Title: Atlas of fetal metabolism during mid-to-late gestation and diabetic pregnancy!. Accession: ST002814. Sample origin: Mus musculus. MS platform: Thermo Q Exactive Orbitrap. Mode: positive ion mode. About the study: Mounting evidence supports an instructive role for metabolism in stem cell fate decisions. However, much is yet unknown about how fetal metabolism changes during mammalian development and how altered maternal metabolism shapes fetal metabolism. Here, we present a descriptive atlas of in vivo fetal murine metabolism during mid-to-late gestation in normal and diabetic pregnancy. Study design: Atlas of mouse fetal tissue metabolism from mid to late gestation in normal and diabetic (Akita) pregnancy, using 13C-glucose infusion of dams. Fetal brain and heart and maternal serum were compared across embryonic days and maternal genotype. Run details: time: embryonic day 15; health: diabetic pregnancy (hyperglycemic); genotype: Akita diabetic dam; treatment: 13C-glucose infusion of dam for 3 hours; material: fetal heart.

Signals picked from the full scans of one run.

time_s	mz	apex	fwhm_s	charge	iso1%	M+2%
277	204.199	1.4e5	13	-	-	-
277	132.097	1.3e5	32	-	-	-
277	204.043	1.2e5	22	1	14	-
277	132.142	1.2e5	29	-	-	-
277	132.098	1.1e5	29	-	-	-
277	231.074	8.4e4	26	-	-	-
277	217.068	4.7e4	29	-	-	-
277	122.069	4.2e4	22	-	-	-
277	420.179	3.7e4	26	-	-	-
277	256.097	2.9e4	32	-	-	-
277	201.196	2.7e4	19	-	-	-
277	267.134	2.3e4	32	-	-	-
277	387.086	2.0e4	22	-	-	-
277	164.083	1.7e4	22	-	-	-
277	241.112	1.4e4	26	-	-	-
280	132.097	1.2e5	38	-	-	-
280	85.028	7.5e4	23	-	-	-
280	168.077	6.9e4	32	-	-	-
280	133.099	6.8e4	45	-	-	-
280	163.079	4.6e4	29	-	-	-
280	145.049	4.4e4	32	-	-	-
280	261.121	4.2e4	169	-	-	-
280	102.067	4.1e4	29	-	-	-
280	198.087	3.9e4	32	-	-	-
280	186.160	2.6e4	19	-	-	-
280	396.197	2.2e4	51	-	-	-
280	136.076	2.1e4	29	-	-	-
280	121.086	2.0e4	16	-	-	-
280	175.999	1.9e4	16	-	-	-
280	167.082	1.6e4	16	-	-	-
280	299.171	1.6e4	29	-	-	-
280	331.197	1.4e4	19	-	-	-
280	342.170	1.3e4	35	-	-	-
283	241.079	1.1e5	32	1	14	-
283	209.069	8.0e4	83	-	-	-
283	204.139	5.8e4	29	-	-	-
283	514.312	3.9e4	32	-	-	-
283	202.119	3.7e4	35	-	-	-
283	253.129	2.7e4	41	-	-	-
283	204.355	2.7e4	29	-	-	-
